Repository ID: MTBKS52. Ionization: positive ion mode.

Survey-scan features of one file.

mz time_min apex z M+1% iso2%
637.633 16.14 4.1e1 - - -
623.633 16.14 3.6e1 - - -
720.703 16.14 2.3e1 - - -
743.724 16.14 1.6e1 - - -
284.912 16.14 1.4e1 - - -
650.658 16.15 5.4e1 1 58 -
226.949 16.15 3.7e1 - - -
642.602 16.15 3.4e1 - - -
635.628 16.15 3.3e1 - - -
629.584 16.15 1.7e1 - - -
574.539 16.16 3.6e1 - - -
601.550 16.16 2.8e1 - - -
523.487 16.16 2.5e1 - - -
182.191 16.16 2.1e1 - - -
657.598 16.16 1.5e1 - - -
559.372 16.16 1.5e1 - - -
736.697 16.16 1.3e1 - - -
662.657 16.17 4.9e1 1 52 -
273.169 16.17 2.9e1 - - -
518.479 16.17 2.6e1 - - -
598.628 16.17 2.4e1 - - -
265.963 16.18 3.0e1 - - -
643.582 16.18 2.7e1 - - -
603.551 16.18 2.6e1 - - -
186.983 16.18 2.5e1 - - -
498.504 16.18 2.5e1 - - -
682.615 16.18 1.6e1 - - -
102.092 16.18 1.3e1 - - -
630.593 16.19 5.4e1 - - -
666.683 16.19 4.7e1 - - -
413.267 16.19 3.8e1 - - -
574.528 16.19 3.8e1 - - -
621.616 16.19 3.4e1 - - -
680.699 16.19 3.2e1 - - -
651.665 16.19 2.9e1 - - -
684.633 16.19 2.6e1 - - -
693.675 16.19 2.1e1 - - -
626.546 16.19 1.6e1 - - -
758.752 16.19 1.3e1 - - -
112.516 16.19 1.3e1 - - -
638.658 16.19 4.8e1 - - -
229.139 16.19 3.0e1 - - -
679.691 16.19 2.6e1 - - -
496.491 16.19 2.3e1 - - -
645.610 16.19 2.1e1 - - -
492.442 16.19 1.9e1 - - -
821.548 16.19 1.8e1 - - -
223.994 16.19 1.2e1 - - -
648.637 16.20 5.3e1 - - -
354.373 16.20 2.5e1 - - -
485.343 16.20 2.1e1 - - -
484.485 16.20 2.0e1 - - -
514.528 16.20 1.9e1 - - -
506.469 16.20 1.9e1 - - -
480.451 16.20 1.8e1 - - -
744.720 16.20 1.5e1 - - -
359.250 16.20 1.4e1 - - -
636.647 16.21 5.6e1 - - -
338.342 16.21 3.3e1 - - -
512.519 16.21 3.3e1 1 48 -
658.620 16.21 3.3e1 - - -
555.573 16.21 3.2e1 - - -
614.543 16.21 2.9e1 - - -
528.552 16.21 2.2e1 - - -
644.611 16.22 5.0e1 - - -
536.511 16.22 4.8e1 - - -
567.565 16.22 3.8e1 - - -
674.656 16.22 3.3e1 - - -
677.661 16.22 2.3e1 - - -
290.209 16.22 2.2e1 - - -
326.877 16.22 1.3e1 - - -
658.629 16.23 4.2e1 - - -
537.526 16.23 2.5e1 - - -
720.725 16.23 2.2e1 - - -
182.191 16.23 2.1e1 - - -
136.019 16.23 1.6e1 - - -
533.480 16.23 1.2e1 - - -
610.618 16.24 4.5e1 - - -
569.590 16.24 2.9e1 - - -
539.537 16.24 2.3e1 - - -
694.712 16.24 2.2e1 - - -
112.083 16.24 1.5e1 - - -
650.655 16.24 5.5e1 - - -
226.952 16.24 4.9e1 - - -
601.540 16.24 3.4e1 - - -
675.660 16.24 2.9e1 - - -
585.499 16.24 1.7e1 - - -
443.319 16.24 1.6e1 - - -
419.318 16.24 1.4e1 - - -
559.378 16.24 1.3e1 - - -
393.295 16.24 1.2e1 - - -
593.577 16.25 5.2e1 - - -
265.963 16.25 3.7e1 - - -
623.623 16.25 3.6e1 - - -
692.696 16.25 3.6e1 - - -
628.571 16.25 3.4e1 - - -
560.520 16.25 3.2e1 - - -
584.607 16.25 3.0e1 - - -
626.650 16.25 2.8e1 - - -
529.368 16.25 2.3e1 - - -
510.407 16.25 1.2e1 - - -
605.582 16.26 4.3e1 - - -
563.526 16.26 3.1e1 - - -
215.126 16.26 2.6e1 - - -
541.551 16.26 2.3e1 - - -
587.528 16.26 2.2e1 - - -
682.624 16.26 1.9e1 - - -
664.663 16.27 5.4e1 - - -
630.587 16.27 4.1e1 - - -
617.573 16.27 3.5e1 - - -
522.504 16.27 3.4e1 - - -
637.634 16.27 3.0e1 - - -
629.580 16.27 2.7e1 - - -
663.655 16.27 2.6e1 - - -
573.514 16.27 1.7e1 - - -
607.601 16.28 4.8e1 - - -
631.598 16.28 3.2e1 - - -
702.676 16.28 3.2e1 - - -
614.555 16.28 2.6e1 - - -
572.520 16.28 2.5e1 - - -
427.295 16.28 2.3e1 - - -
684.647 16.28 2.0e1 - - -
525.510 16.28 1.9e1 - - -
419.312 16.28 1.1e1 - - -
588.550 16.29 4.8e1 - - -
540.551 16.29 4.3e1 - - -
565.546 16.29 4.1e1 - - -
644.599 16.29 4.1e1 - - -
579.561 16.29 3.7e1 - - -
649.647 16.29 3.2e1 - - -
642.586 16.29 3.2e1 - - -
498.498 16.29 2.4e1 1 42 -
698.657 16.29 2.3e1 - - -
627.679 16.29 1.6e1 - - -
634.161 16.30 4.2e1 - - -
635.148 16.30 3.2e1 - - -
546.496 16.30 2.4e1 - - -
586.528 16.30 2.3e1 - - -
598.625 16.30 2.0e1 - - -
406.321 16.30 1.6e1 - - -
105.955 16.30 1.1e1 - - -
596.598 16.30 4.8e1 - - -
595.596 16.30 4.6e1 - - -
567.557 16.30 4.1e1 - - -
512.512 16.30 3.8e1 - - -
589.541 16.30 3.0e1 - - -
471.332 16.30 2.8e1 - - -
549.514 16.30 2.7e1 - - -
570.597 16.30 2.6e1 - - -
653.668 16.30 2.2e1 - - -
639.652 16.30 2.2e1 - - -
141.984 16.30 2.0e1 - - -
570.485 16.30 1.5e1 - - -
406.337 16.30 1.3e1 - - -
676.666 16.31 3.8e1 - - -
706.705 16.31 2.6e1 - - -
639.664 16.31 2.5e1 - - -
637.493 16.31 1.7e1 - - -
362.924 16.31 1.3e1 - - -
610.617 16.32 5.4e1 1 43 -
632.612 16.32 5.4e1 - - -
674.658 16.32 4.4e1 - - -
229.143 16.32 3.6e1 - - -
560.504 16.32 3.2e1 - - -
645.608 16.32 2.6e1 - - -
572.504 16.32 2.3e1 - - -
715.189 16.32 2.0e1 - - -
419.318 16.32 1.3e1 - - -
571.497 16.32 1.3e1 - - -
543.572 16.32 1.2e1 - - -
624.630 16.33 5.7e1 - - -
688.669 16.33 4.6e1 - - -
574.530 16.33 3.7e1 - - -
146.982 16.33 3.3e1 - - -
628.581 16.33 3.1e1 - - -
611.630 16.33 2.3e1 - - -
625.656 16.33 2.1e1 - - -
657.606 16.33 2.1e1 - - -
680.585 16.33 1.9e1 - - -
513.527 16.33 1.6e1 - - -
642.580 16.34 3.7e1 - - -
496.485 16.34 3.1e1 - - -
633.602 16.34 2.9e1 - - -
716.698 16.34 2.7e1 - - -
730.705 16.34 2.0e1 - - -
528.551 16.34 1.9e1 - - -
614.557 16.35 3.4e1 - - -
508.484 16.35 3.2e1 - - -
603.552 16.35 3.0e1 - - -
682.623 16.35 2.4e1 - - -
482.467 16.35 1.8e1 - - -
223.989 16.35 1.4e1 - - -
652.660 16.35 4.6e1 - - -
579.565 16.35 4.0e1 - - -
672.632 16.35 3.1e1 - - -
103.957 16.35 3.0e1 - - -
684.640 16.35 2.7e1 - - -
542.551 16.35 2.4e1 - - -
170.100 16.35 1.5e1 - - -
557.573 16.35 1.4e1 - - -
497.480 16.35 1.3e1 - - -
717.679 16.35 1.2e1 - - -
583.590 16.36 3.3e1 - - -
656.598 16.36 2.9e1 - - -
549.503 16.36 2.7e1 - - -
647.635 16.36 2.6e1 - - -
427.305 16.36 2.0e1 - - -
492.459 16.36 1.2e1 - - -
145.959 16.36 1.1e1 - - -
636.645 16.37 5.4e1 - - -
680.688 16.37 3.3e1 - - -
671.632 16.37 2.9e1 - - -
427.290 16.37 2.8e1 - - -
569.581 16.37 2.7e1 - - -
625.643 16.37 2.6e1 - - -
338.335 16.37 2.5e1 - - -
532.484 16.37 2.5e1 - - -
570.586 16.37 2.3e1 - - -
655.596 16.37 1.8e1 - - -
507.464 16.37 1.8e1 - - -
639.544 16.37 1.7e1 - - -
182.965 16.37 1.7e1 - - -
678.676 16.38 4.0e1 - - -
413.266 16.38 3.5e1 - - -
560.519 16.38 2.9e1 - - -
706.718 16.38 2.7e1 - - -
397.291 16.38 2.0e1 - - -
506.466 16.38 1.9e1 - - -
534.499 16.39 4.4e1 - - -
139.991 16.39 4.1e1 - - -
692.689 16.39 3.4e1 - - -
215.128 16.39 2.6e1 - - -
511.497 16.39 1.7e1 - - -
568.443 16.39 1.3e1 - - -
500.517 16.39 1.3e1 - - -
648.633 16.40 5.9e1 - - -
524.507 16.40 3.9e1 - - -
553.552 16.40 3.1e1 - - -
665.663 16.40 2.9e1 - - -
625.535 16.40 1.5e1 - - -
257.137 16.40 1.3e1 - - -
441.311 16.41 4.6e1 - - -
659.612 16.41 2.9e1 - - -
532.481 16.41 1.7e1 - - -
747.713 16.41 1.2e1 - - -
646.622 16.41 4.9e1 - - -
184.983 16.41 3.2e1 - - -
704.689 16.41 2.8e1 - - -
556.568 16.41 2.8e1 - - -
583.604 16.41 2.6e1 - - -
555.573 16.41 2.1e1 - - -
186.151 16.41 1.6e1 - - -
618.591 16.42 5.9e1 - - -
577.535 16.42 3.1e1 - - -
587.538 16.42 2.1e1 - - -
685.669 16.42 1.6e1 - - -
182.960 16.42 1.5e1 - - -
537.913 16.42 1.2e1 - - -
620.614 16.43 5.6e1 - - -
562.535 16.43 4.7e1 - - -
585.500 16.43 2.2e1 - - -
504.457 16.43 1.1e1 - - -
574.525 16.44 3.7e1 - - -
535.498 16.44 2.1e1 - - -
683.633 16.44 1.4e1 - - -
694.612 16.44 1.2e1 - - -
149.025 16.44 1.1e1 - - -
609.608 16.45 4.1e1 - - -
644.601 16.45 3.9e1 - - -
628.573 16.45 3.3e1 - - -
498.503 16.45 2.8e1 - - -
496.491 16.45 2.5e1 - - -
494.459 16.45 2.5e1 - - -
523.508 16.45 2.3e1 - - -
525.524 16.45 2.3e1 - - -
430.916 16.45 2.0e1 - - -
102.090 16.45 1.4e1 - - -
557.457 16.45 1.2e1 - - -
624.643 16.46 4.4e1 - - -
665.685 16.46 4.1e1 - - -
561.517 16.46 2.7e1 - - -
508.476 16.46 2.6e1 - - -
584.610 16.46 2.3e1 - - -
654.581 16.46 1.9e1 - - -
548.502 16.46 4.6e1 - - -
656.616 16.46 3.5e1 - - -
129.989 16.46 3.4e1 - - -
567.578 16.46 3.0e1 - - -
399.306 16.46 2.6e1 - - -
645.621 16.46 2.0e1 - - -
597.502 16.46 1.6e1 - - -
521.477 16.46 1.1e1 - - -
632.605 16.47 5.8e1 - - -
664.680 16.47 3.9e1 - - -
158.963 16.47 3.6e1 - - -
597.601 16.47 3.3e1 - - -
656.601 16.47 3.3e1 - - -
601.534 16.47 2.4e1 - - -
544.477 16.47 1.9e1 - - -
457.316 16.47 1.6e1 - - -
674.649 16.48 5.0e1 1 48 -
660.637 16.48 5.0e1 - - -
690.683 16.48 3.5e1 - - -
648.635 16.49 5.9e1 - - -
582.587 16.49 5.4e1 - - -
638.655 16.49 4.7e1 - - -
524.517 16.49 4.2e1 - - -
676.679 16.49 3.7e1 - - -
512.515 16.49 3.1e1 - - -
658.621 16.49 3.1e1 - - -
103.955 16.49 2.0e1 - - -
545.475 16.49 1.9e1 - - -
558.490 16.49 1.9e1 - - -
492.450 16.49 1.3e1 - - -
581.583 16.50 3.7e1 - - -
273.172 16.50 3.6e1 - - -
680.704 16.50 2.7e1 - - -
700.680 16.50 2.0e1 - - -
506.472 16.50 1.9e1 - - -
170.095 16.50 1.3e1 - - -
391.286 16.50 1.1e1 - - -
593.570 16.51 4.4e1 - - -
540.545 16.51 3.8e1 - - -
614.559 16.51 3.6e1 - - -
112.087 16.51 3.2e1 - - -
383.282 16.51 1.8e1 - - -
605.576 16.52 4.1e1 - - -
551.533 16.52 3.0e1 - - -
652.575 16.52 2.4e1 - - -
714.692 16.52 2.4e1 - - -
698.633 16.52 2.3e1 - - -
710.676 16.52 2.1e1 - - -
588.539 16.52 4.6e1 - - -
532.483 16.52 2.2e1 - - -
687.662 16.52 1.5e1 - - -
726.686 16.52 1.5e1 - - -
140.993 16.52 1.3e1 - - -
529.373 16.52 1.3e1 - - -
226.954 16.53 5.5e1 - - -
607.587 16.53 4.5e1 - - -
651.649 16.53 3.3e1 - - -
712.673 16.53 2.2e1 - - -
699.626 16.53 1.7e1 - - -
562.527 16.54 5.1e1 - - -
554.552 16.54 4.7e1 - - -
535.504 16.54 1.8e1 - - -
359.238 16.54 1.7e1 - - -
112.083 16.54 1.6e1 - - -
513.515 16.54 1.5e1 - - -
124.090 16.54 1.2e1 - - -
636.643 16.55 6.0e1 - - -
662.647 16.55 5.8e1 1 38 -
602.553 16.55 4.6e1 - - -
644.604 16.55 4.5e1 - - -
661.646 16.55 2.9e1 - - -
617.564 16.55 2.9e1 - - -
103.957 16.55 2.3e1 - - -
742.718 16.55 1.4e1 - - -
568.577 16.56 5.7e1 - - -
621.611 16.56 4.4e1 - - -
676.670 16.56 4.3e1 - - -
591.563 16.56 3.3e1 - - -
672.640 16.56 3.1e1 - - -
510.493 16.56 3.1e1 - - -
589.536 16.56 3.0e1 - - -
553.536 16.56 2.6e1 - - -
583.609 16.56 2.5e1 - - -
443.326 16.56 2.5e1 - - -
471.324 16.56 1.9e1 - - -
559.385 16.56 1.5e1 - - -
560.510 16.57 3.0e1 - - -
537.517 16.57 2.7e1 - - -
597.611 16.57 2.5e1 - - -
338.338 16.57 2.4e1 - - -
555.560 16.57 2.3e1 - - -
634.617 16.57 6.0e1 - - -
664.663 16.57 5.7e1 - - -
624.638 16.57 4.7e1 - - -
273.166 16.57 4.6e1 - - -
610.619 16.57 4.6e1 - - -
678.676 16.57 3.9e1 - - -
619.601 16.57 3.4e1 - - -
670.627 16.57 3.0e1 - - -
560.518 16.57 3.0e1 - - -
621.434 16.57 3.0e1 - - -
498.500 16.57 2.6e1 - - -
728.708 16.57 2.1e1 - - -
143.964 16.57 1.7e1 - - -
391.289 16.57 1.4e1 - - -
600.542 16.58 3.5e1 - - -
229.144 16.58 3.3e1 - - -
637.637 16.58 2.8e1 - - -
718.720 16.58 2.7e1 - - -
720.722 16.58 2.0e1 - - -
494.465 16.58 2.0e1 - - -
528.549 16.58 1.4e1 - - -
668.705 16.58 1.1e1 - - -
704.697 16.59 3.0e1 - - -
556.574 16.59 2.9e1 1 46 -
578.567 16.60 6.0e1 - - -
